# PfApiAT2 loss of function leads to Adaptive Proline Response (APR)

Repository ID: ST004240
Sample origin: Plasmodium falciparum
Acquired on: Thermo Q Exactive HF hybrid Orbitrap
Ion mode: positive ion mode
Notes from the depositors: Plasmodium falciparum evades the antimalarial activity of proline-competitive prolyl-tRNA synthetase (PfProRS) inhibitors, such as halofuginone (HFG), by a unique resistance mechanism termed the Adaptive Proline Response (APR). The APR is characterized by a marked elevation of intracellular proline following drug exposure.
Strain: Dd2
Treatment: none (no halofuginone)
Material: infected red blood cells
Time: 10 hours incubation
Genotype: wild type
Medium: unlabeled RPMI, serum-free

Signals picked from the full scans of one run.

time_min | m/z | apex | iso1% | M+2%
14.57 | 772.854 | 3.8e5 | - | -
14.59 | 772.402 | 7.4e5 | - | -
14.59 | 757.198 | 4.0e5 | - | -
14.59 | 773.702 | 3.4e5 | - | -
14.59 | 735.670 | 3.1e5 | 134 | -
14.59 | 757.399 | 3.3e5 | - | -
14.60 | 796.998 | 4.5e5 | - | -
14.62 | 130.159 | 2.4e6 | - | -
14.62 | 721.382 | 3.6e5 | - | -
14.62 | 735.957 | 3.4e5 | - | -
14.62 | 702.411 | 3.0e5 | - | -
14.62 | 721.334 | 2.9e5 | - | -
14.63 | 797.264 | 3.4e5 | - | -
14.63 | 757.298 | 5.3e5 | - | -
14.64 | 797.157 | 3.9e5 | - | -
14.64 | 735.861 | 3.9e5 | - | -
14.65 | 772.351 | 3.8e5 | 61 | -
14.66 | 772.551 | 4.4e5 | - | -
14.67 | 797.105 | 4.7e5 | - | -
14.67 | 735.623 | 4.6e5 | - | -
14.71 | 757.348 | 4.2e5 | - | -
14.76 | 125.986 | 9.1e5 | - | -
14.76 | 797.000 | 4.0e5 | - | -
14.76 | 107.070 | 3.5e5 | - | -
14.77 | 797.157 | 3.6e5 | - | -
14.78 | 721.239 | 3.0e5 | - | -
14.81 | 141.958 | 1.2e6 | - | -
14.81 | 757.349 | 3.2e5 | - | -
14.82 | 757.448 | 3.2e5 | - | -
14.82 | 160.023 | 3.4e5 | - | -
14.83 | 797.001 | 3.5e5 | - | -
14.84 | 102.128 | 8.8e5 | - | -
14.86 | 797.210 | 3.8e5 | - | -
14.87 | 102.128 | 9.3e5 | - | -
14.89 | 757.300 | 3.6e5 | - | -
14.89 | 186.213 | 3.1e5 | - | -
14.90 | 141.958 | 1.3e6 | - | -
14.93 | 796.946 | 4.1e5 | - | -
14.93 | 757.401 | 3.0e5 | - | -
14.93 | 721.238 | 2.9e5 | - | -
14.94 | 118.086 | 5.5e5 | - | -
14.94 | 186.213 | 3.0e5 | - | -
14.94 | 757.248 | 2.9e5 | - | -
14.94 | 141.958 | 1.1e6 | 5 | -
14.94 | 102.128 | 8.4e5 | - | -
14.95 | 141.958 | 1.3e6 | - | -
14.97 | 102.128 | 9.0e5 | - | -
14.97 | 118.065 | 6.8e5 | - | -
14.98 | 797.105 | 3.2e5 | - | -
14.98 | 186.213 | 2.9e5 | - | -
14.99 | 796.893 | 2.9e5 | - | -
14.99 | 797.052 | 2.9e5 | - | -
14.99 | 797.315 | 2.9e5 | - | -
15.01 | 141.958 | 1.2e6 | 5 | -
15.03 | 102.128 | 9.4e5 | - | -
15.05 | 186.213 | 3.1e5 | - | -
15.07 | 757.200 | 3.2e5 | - | -
15.08 | 102.128 | 9.3e5 | - | -
15.09 | 141.958 | 1.3e6 | - | -
15.10 | 72.081 | 2.9e5 | - | -
15.14 | 141.958 | 1.3e6 | - | -
15.14 | 118.086 | 6.3e5 | - | -
15.14 | 129.139 | 6.0e5 | - | -
15.15 | 186.213 | 3.3e5 | - | -
15.16 | 757.250 | 3.2e5 | - | -
15.17 | 797.105 | 3.2e5 | - | -
15.17 | 129.139 | 5.9e5 | - | -
15.18 | 118.065 | 6.6e5 | - | -
15.20 | 797.104 | 3.4e5 | - | -
15.21 | 797.315 | 3.0e5 | - | -
15.21 | 118.086 | 6.3e5 | 6 | -
15.22 | 102.128 | 1.0e6 | - | -
15.22 | 75.100 | 5.9e5 | - | -
15.22 | 107.070 | 3.6e5 | - | -
15.22 | 186.213 | 3.2e5 | - | -
15.25 | 118.065 | 6.8e5 | - | -
15.28 | 141.958 | 1.3e6 | - | -
15.29 | 102.128 | 9.6e5 | - | -
15.30 | 721.285 | 3.0e5 | - | -
15.31 | 186.213 | 3.5e5 | - | -
15.33 | 107.070 | 3.5e5 | - | -
15.34 | 214.079 | 4.2e5 | - | -
15.34 | 757.351 | 3.1e5 | - | -
15.38 | 186.214 | 3.2e5 | - | -
15.40 | 102.128 | 9.9e5 | - | -
15.40 | 72.081 | 3.0e5 | - | -
15.40 | 125.986 | 1.0e6 | - | -
15.41 | 141.958 | 1.5e6 | - | -
15.41 | 186.214 | 3.8e5 | - | -
15.42 | 72.081 | 3.1e5 | - | -
15.43 | 757.300 | 3.1e5 | - | -
15.43 | 757.251 | 3.0e5 | - | -
15.45 | 129.139 | 6.7e5 | - | -
15.45 | 797.159 | 2.9e5 | - | -
15.47 | 186.214 | 3.6e5 | - | -
15.47 | 72.081 | 3.3e5 | - | -
15.47 | 141.958 | 1.6e6 | - | -
15.47 | 129.139 | 8.0e5 | - | -
15.47 | 118.065 | 7.5e5 | - | -
15.47 | 186.213 | 4.4e5 | - | -
